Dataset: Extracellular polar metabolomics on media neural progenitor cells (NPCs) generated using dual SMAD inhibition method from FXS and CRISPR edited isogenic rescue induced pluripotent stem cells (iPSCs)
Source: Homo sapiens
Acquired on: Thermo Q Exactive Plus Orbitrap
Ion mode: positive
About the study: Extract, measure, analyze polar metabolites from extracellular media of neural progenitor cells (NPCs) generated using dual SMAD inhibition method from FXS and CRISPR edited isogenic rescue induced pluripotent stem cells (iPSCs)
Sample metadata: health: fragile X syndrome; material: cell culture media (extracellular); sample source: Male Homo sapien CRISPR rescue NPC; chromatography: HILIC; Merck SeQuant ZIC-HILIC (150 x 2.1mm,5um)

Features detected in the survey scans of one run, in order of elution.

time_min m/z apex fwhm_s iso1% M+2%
7.20 156.991 7.1e4 11 - -
7.20 278.903 6.9e4 14 - -
7.20 173.201 6.0e4 21 - -
7.20 106.053 5.9e4 11 - -
7.20 452.880 5.6e4 13 - -
7.22 119.060 9.0e4 33 - -
7.22 213.159 9.0e4 40 - -
7.22 164.128 6.4e4 30 - -
7.22 128.126 5.9e4 11 - -
7.24 149.027 2.5e5 17 - -
7.24 147.022 1.8e5 17 - -
7.24 274.092 1.6e5 14 - -
7.24 143.154 1.6e5 46 - -
7.24 210.017 9.4e4 14 - -
7.24 190.050 7.3e4 14 - -
7.24 215.139 5.9e4 9 - -
7.24 91.095 5.5e4 11 - -
7.27 340.099 3.1e5 13 - -
7.27 247.128 2.2e5 13 - -
7.27 202.107 9.8e4 41 - -
7.27 210.112 9.1e4 41 - -
7.27 220.133 7.7e4 30 - -
7.27 189.113 6.8e4 27 - -
7.27 164.082 6.1e4 13 - -
7.27 186.196 5.9e4 7 - -
7.27 134.071 5.6e4 20 - -
7.29 284.196 2.0e5 14 - -
7.29 296.045 7.6e4 11 - -
7.29 142.123 5.8e4 23 - -
7.29 122.060 5.4e4 14 - -
7.29 167.101 5.3e4 13 - -
7.32 73.077 4.2e5 39 - -
7.32 416.373 1.7e5 39 - -
7.32 142.050 1.2e5 61 - -
7.34 144.102 3.8e5 24 - -
7.34 161.165 3.5e5 42 - -
7.34 98.072 3.3e5 47 - -
7.34 150.077 3.1e5 70 - -
7.34 76.076 2.0e5 131 - -
7.34 118.091 1.7e5 39 - -
7.34 428.275 1.5e5 21 - -
7.34 169.072 1.0e5 14 - -
7.34 179.081 9.4e4 76 - -
7.34 316.190 9.4e4 19 - -
7.34 117.139 7.7e4 19 - -
7.34 122.096 7.4e4 24 - -
7.34 292.035 6.9e4 14 - -
7.34 149.107 6.4e4 13 - -
7.34 209.128 6.0e4 10 - -
7.34 210.133 5.0e4 13 - -
7.36 137.059 2.7e5 33 - -
7.36 127.058 9.9e4 36 - -
7.36 212.212 9.7e4 60 - -
7.36 160.061 7.8e4 26 - -
7.36 277.082 7.6e4 13 - -
7.36 103.087 7.1e4 19 - -
7.36 206.102 6.7e4 24 - -
7.36 200.237 4.9e4 17 - -
7.36 118.079 4.6e4 7 - -
7.39 189.087 1.6e5 23 - -
7.39 172.060 1.4e5 13 - -
7.39 80.948 1.3e5 34 - -
7.39 152.082 1.0e5 103 - -
7.39 207.097 9.5e4 10 - -
7.39 87.056 8.4e4 33 - -
7.39 333.168 8.2e4 10 - -
7.39 181.060 7.9e4 11 - -
7.39 365.207 6.5e4 24 - -
7.39 161.096 6.2e4 29 - -
7.39 181.133 5.6e4 9 - -
7.39 150.058 4.8e4 14 - -
7.41 88.112 2.9e5 143 - -
7.41 284.163 2.2e5 11 - -
7.41 118.082 1.8e5 37 - -
7.41 297.111 1.5e5 13 - -
7.41 313.175 8.6e4 33 - -
7.41 147.055 6.9e4 19 - -
7.41 270.109 6.8e4 29 - -
7.41 400.243 6.0e4 19 - -
7.41 259.190 5.1e4 14 - -
7.43 158.154 4.0e5 26 - -
7.43 241.101 3.2e5 19 - -
7.43 189.123 3.2e5 36 - -
7.43 360.179 1.6e5 10 - -
7.43 118.083 1.4e5 27 - -
7.43 223.074 1.3e5 20 - -
7.43 200.007 1.1e5 24 - -
7.43 383.217 8.7e4 31 - -
7.43 270.148 8.1e4 14 - -
7.43 141.006 6.8e4 20 - -
7.43 450.193 6.5e4 7 - -
7.43 284.125 5.5e4 11 - -
7.46 212.105 2.6e5 21 - -
7.46 213.094 1.8e5 21 - -
7.46 212.080 1.0e5 9 - -
7.46 122.086 7.0e4 10 - -
7.46 128.143 6.1e4 9 - -
7.46 180.129 5.7e4 11 - -
7.46 170.092 5.1e4 19 - -
7.46 123.078 5.0e4 13 - -
7.48 212.126 5.7e4 14 - -
7.48 177.138 5.5e4 9 - -
7.51 264.107 4.4e5 13 - -
7.51 297.159 1.9e5 20 - -
7.51 391.053 1.1e5 6 - -
7.51 147.065 9.9e4 13 - -
7.51 389.055 6.9e4 9 - -
7.53 713.066 4.0e5 9 - -
7.53 338.049 4.0e5 9 - -
7.53 711.069 3.3e5 9 - -
7.53 715.063 3.2e5 9 - -
7.53 340.047 3.2e5 9 - -
7.53 444.056 2.9e5 9 - -
7.53 499.056 2.7e5 9 - -
7.53 198.010 2.7e5 21 - -
7.53 446.053 2.6e5 11 - -
7.53 497.059 2.3e5 9 - -
7.53 177.043 2.2e5 9 - -
7.53 179.040 2.2e5 9 - -
7.53 448.050 2.0e5 9 - -
7.53 336.052 1.9e5 10 - -
7.53 501.053 1.9e5 9 - -
7.53 717.060 1.8e5 10 - -
7.53 709.072 1.8e5 9 - -
7.53 342.044 1.6e5 9 - -
7.53 304.086 1.4e5 10 - -
7.53 503.050 1.4e5 9 - -
7.53 283.049 1.2e5 6 - -
7.53 442.059 1.1e5 9 - -
7.53 393.050 1.1e5 10 - -
7.53 246.097 8.6e4 10 - -
7.53 450.047 8.0e4 7 - -
7.53 719.056 7.7e4 9 - -
7.53 160.076 6.5e4 16 - -
7.55 156.984 4.0e5 19 - -
7.55 137.046 3.0e5 33 - -
7.55 285.046 2.0e5 11 - -
7.55 165.076 1.6e5 13 - -
7.55 158.981 1.3e5 20 - -
7.55 129.055 1.2e5 13 - -
7.55 287.043 1.1e5 7 - -
7.55 287.059 1.1e5 10 - -
7.55 381.150 1.0e5 11 - -
7.55 212.108 9.9e4 19 - -
7.55 181.037 7.2e4 6 - -
7.55 206.092 5.7e4 20 - -
7.58 183.086 1.8e5 10 - -
7.58 164.092 1.3e5 34 - -
7.58 83.050 8.4e4 13 - -
7.58 506.202 7.4e4 13 - -
7.60 152.057 1.5e5 24 - -
7.60 182.033 7.4e4 26 - -
7.60 82.945 7.0e4 11 - -
7.60 112.039 6.0e4 20 - -
7.60 221.092 5.1e4 11 - -
7.63 151.061 1.1e5 74 - -
7.63 348.070 1.1e5 29 - -
7.63 219.097 9.1e4 9 - -
7.63 197.092 8.6e4 37 - -
7.63 333.168 6.7e4 7 - -
7.63 200.092 6.0e4 21 - -
7.65 174.087 3.1e5 13 - -
7.65 114.055 2.3e5 104 - -
7.65 347.093 1.7e5 13 - -
7.65 204.087 1.5e5 49 - -
7.65 269.100 1.3e5 54 - -
7.65 247.140 1.2e5 11 - -
7.65 153.122 1.1e5 16 - -
7.65 185.128 1.1e5 49 - -
7.65 172.097 1.0e5 30 - -
7.65 310.114 9.4e4 13 - -
7.65 130.097 9.0e4 14 - -
7.65 215.102 8.7e4 26 - -
7.65 188.092 7.3e4 24 - -
7.65 268.089 6.1e4 7 - -
7.65 403.132 5.3e4 11 - -
7.65 232.082 5.0e4 27 - -
7.67 284.196 1.9e5 10 - -
7.67 343.200 1.8e5 11 - -
7.67 316.190 1.3e5 13 - -
7.67 128.094 7.2e4 7 - -
7.67 127.050 6.3e4 34 - -
7.67 173.201 5.5e4 6 - -
7.67 150.091 4.9e4 9 - -
7.70 197.128 3.2e5 27 - -
7.70 416.373 1.2e5 27 - -
7.70 428.275 1.2e5 17 - -
7.70 304.100 1.0e5 6 - -
7.70 383.115 8.3e4 7 - -
7.70 163.144 5.7e4 11 - -
7.72 267.155 3.9e5 20 - -
7.72 228.134 1.0e5 28 - -
7.72 147.149 9.2e4 46 - -
7.72 230.102 8.7e4 19 - -
7.72 195.133 7.3e4 9 - -
7.74 233.035 3.4e5 10 - -
7.74 234.097 3.2e5 11 - -
7.74 101.108 2.9e5 86 - -
7.74 198.043 2.5e5 13 - -
7.74 252.107 1.9e5 16 - -
7.74 103.123 9.2e4 10 - -
7.74 203.223 7.4e4 9 - -
7.77 158.128 4.5e5 27 - -
7.77 406.071 2.6e5 10 - -
7.77 385.003 1.7e5 23 - -
7.77 222.116 1.2e5 41 - -
7.77 158.117 1.1e5 20 - -
7.77 119.085 1.1e5 56 - -
7.79 156.067 3.5e5 16 - -
7.79 213.090 2.6e5 10 - -
7.79 222.123 1.4e5 28 - -
7.79 180.062 1.2e5 10 - -
7.79 214.067 9.8e4 10 - -
7.79 89.071 9.4e4 23 - -
7.82 110.067 4.0e5 10 - -
7.82 350.149 3.5e5 9 - -
7.82 194.033 2.6e5 14 - -
7.82 156.064 2.3e5 18 - -
7.82 156.139 2.1e5 17 - -
7.82 259.573 2.1e5 16 - -
7.82 248.233 1.7e5 17 - -
7.82 251.160 1.6e5 11 - -
7.82 215.139 1.6e5 30 - -
7.82 394.175 1.5e5 17 - -
7.82 235.072 1.5e5 16 - -
7.82 146.129 1.3e5 28 - -
7.82 266.171 1.3e5 24 - -
7.82 208.108 1.1e5 31 - -
7.82 190.051 9.4e4 11 - -
7.82 207.113 9.1e4 24 - -
7.82 215.034 9.1e4 11 - -
7.82 179.154 8.3e4 7 - -
7.84 202.107 3.9e5 16 - -
7.84 176.118 3.7e5 27 - -
7.84 166.086 3.4e5 20 - -
7.84 184.097 3.2e5 18 - -
7.84 158.030 2.3e5 13 - -
7.84 180.138 1.5e5 59 - -
7.84 367.164 1.5e5 20 - -
7.84 237.123 1.3e5 18 - -
7.84 249.144 1.3e5 36 - -
7.84 234.054 1.2e5 13 - -
7.84 158.040 1.2e5 16 - -
7.84 125.038 1.1e5 33 - -
7.84 200.139 1.0e5 20 - -
7.84 231.181 8.7e4 11 - -
7.86 144.065 4.6e5 35 - -
7.86 282.108 2.0e5 11 - -
7.86 166.134 1.9e5 44 - -
7.86 228.086 1.8e5 14 - -
7.86 193.154 1.7e5 41 - -
7.86 232.040 1.6e5 16 - -
7.86 204.113 1.6e5 17 - -
7.86 150.102 1.6e5 30 - -
7.86 300.119 1.5e5 20 - -
7.86 73.085 1.4e5 31 - -
7.86 209.092 1.3e5 21 - -
7.86 204.124 1.2e5 10 - -
7.86 339.373 1.1e5 27 - -
7.86 175.086 1.1e5 26 - -
7.86 441.156 1.1e5 9 - -
7.86 338.075 1.1e5 13 - -
7.86 190.055 1.0e5 14 - -
7.86 168.065 9.9e4 69 - -
7.86 261.030 9.2e4 14 - -
7.89 148.087 3.9e5 14 - -
7.89 182.092 3.2e5 13 - -
7.89 294.202 3.1e5 77 - -
7.89 152.082 1.9e5 18 - -
7.89 247.106 1.8e5 67 - -
7.89 146.980 1.7e5 24 - -
7.89 199.056 1.7e5 18 - -
7.89 518.139 1.2e5 11 - -
7.89 120.091 8.9e4 9 - -
7.91 198.087 4.2e5 11 - -
7.91 156.056 3.6e5 4 - -
7.91 225.144 2.7e5 34 - -
7.91 223.165 2.6e5 65 - -
7.91 255.155 2.6e5 31 - -
7.91 142.097 2.5e5 133 - -
7.91 367.065 1.7e5 13 - -
7.91 183.079 1.6e5 27 - -
7.91 297.111 1.4e5 13 - -
7.91 192.077 1.3e5 10 - -
7.91 232.137 1.2e5 26 - -
7.91 158.165 1.2e5 9 - -
7.91 110.078 1.1e5 20 - -
7.91 227.129 1.0e5 13 - -
7.91 253.022 9.8e4 9 - -
7.91 114.128 8.5e4 49 - -
7.93 274.139 4.2e5 18 - -
7.93 89.108 3.3e5 140 - -
7.93 256.129 3.2e5 14 - -
7.93 189.113 2.3e5 17 - -
7.93 209.033 1.6e5 17 - -
7.93 154.086 1.5e5 36 - -
7.93 264.097 1.4e5 17 - -
7.93 156.098 1.4e5 7 - -
7.93 172.096 1.2e5 20 - -
7.93 175.098 1.1e5 10 - -
7.93 183.160 1.0e5 23 - -
7.93 118.091 1.0e5 9 - -
7.96 273.108 4.1e5 17 - -
7.96 251.054 3.7e5 21 - -
7.96 296.065 2.3e5 13 - -
7.96 122.071 1.5e5 18 - -
7.96 200.058 1.3e5 23 - -
7.96 209.149 1.3e5 17 - -
7.96 261.121 1.3e5 18 - -
7.96 272.160 1.2e5 21 - -
7.96 157.045 1.1e5 16 - -
7.96 133.076 8.6e4 11 - -
7.98 181.028 2.9e5 21 - -
7.98 136.048 2.7e5 10 - -
7.98 244.079 2.1e5 10 - -
7.98 215.556 1.8e5 9 - -
7.98 143.019 1.7e5 13 - -
7.98 305.588 1.7e5 7 - -
7.98 296.020 1.6e5 24 - -
7.98 170.033 1.3e5 9 - -
7.98 169.541 1.2e5 13 - -
7.98 206.128 8.9e4 26 - -
7.98 176.082 8.7e4 11 - -
7.98 309.138 8.2e4 10 - -
7.98 246.087 7.5e4 11 - -
8.00 140.002 3.6e5 20 - -
8.00 184.045 2.5e5 10 - -
8.00 307.026 2.4e5 10 - -
8.00 390.105 2.2e5 11 - -
8.00 239.032 2.1e5 7 - -
8.00 124.024 2.0e5 9 - -
8.00 145.049 2.0e5 35 - -
8.00 133.074 1.9e5 13 - -
8.00 250.176 1.6e5 28 - -
8.00 239.160 1.5e5 31 - -
8.00 211.552 1.5e5 7 - -
8.00 306.061 1.4e5 16 - -
8.00 341.101 1.4e5 7 - -
8.00 469.079 1.3e5 21 - -
8.00 315.107 1.3e5 9 - -
8.00 154.059 1.2e5 7 - -
8.00 103.123 1.1e5 14 - -
8.00 236.103 1.1e5 13 - -
8.03 180.086 4.1e5 31 - -
8.03 151.039 3.6e5 10 - -
8.03 198.097 2.5e5 13 - -
8.03 218.092 1.8e5 17 - -
8.03 127.039 1.6e5 27 - -
8.03 386.146 1.5e5 9 - -
8.03 161.128 1.2e5 28 - -
8.03 238.176 8.7e4 9 - -
8.03 298.197 7.5e4 9 - -
8.05 183.047 2.9e5 6 - -
8.05 349.109 2.6e5 11 - -
8.05 365.086 2.5e5 13 - -
8.05 175.119 2.1e5 14 - -
8.05 178.127 9.9e4 20 - -
8.08 252.048 3.3e5 24 - -
8.08 358.217 2.8e5 30 - -
8.08 119.118 1.4e5 31 - -
8.08 251.160 1.2e5 9 - -
8.08 127.058 1.1e5 11 - -
8.08 113.090 1.0e5 13 - -
8.10 264.191 4.3e5 104 - -
8.10 254.102 1.8e5 23 - -
8.10 296.112 1.8e5 23 - -
8.10 445.164 1.8e5 21 - -
8.10 199.107 1.6e5 54 - -
8.10 189.087 1.5e5 8 - -
8.10 172.060 1.3e5 6 - -
8.10 156.149 1.1e5 8 - -
8.12 84.048 3.7e5 6 - -
8.12 316.116 2.2e5 10 - -
8.12 402.127 1.9e5 20 - -
8.12 385.174 1.7e5 17 - -
8.12 147.051 1.6e5 16 - -
8.12 84.051 1.5e5 8 - -
8.12 348.069 1.4e5 18 - -
8.15 147.065 4.6e5 16 - -
8.15 477.161 4.4e5 16 - -
8.15 317.103 2.5e5 14 - -
8.15 118.134 1.9e5 17 - -
8.15 170.055 1.7e5 20 - -
8.15 213.094 1.5e5 18 - -
8.17 191.186 4.1e5 76 - -
8.17 317.112 1.8e5 17 - -
8.17 265.139 1.7e5 10 - -
8.19 210.196 3.4e5 93 - -
8.19 156.065 3.1e5 13 - -
8.19 95.013 2.7e5 14 - -
8.19 184.181 2.6e5 156 - -
8.19 485.154 2.2e5 11 - -
8.19 353.073 1.6e5 18 - -
8.19 252.191 1.6e5 67 - -
8.19 105.045 1.4e5 48 - -
8.19 97.178 9.8e4 11 - -
8.22 358.163 3.9e5 16 - -
8.22 293.145 2.8e5 11 - -
8.22 214.099 2.4e5 16 - -
8.22 82.066 2.4e5 17 - -
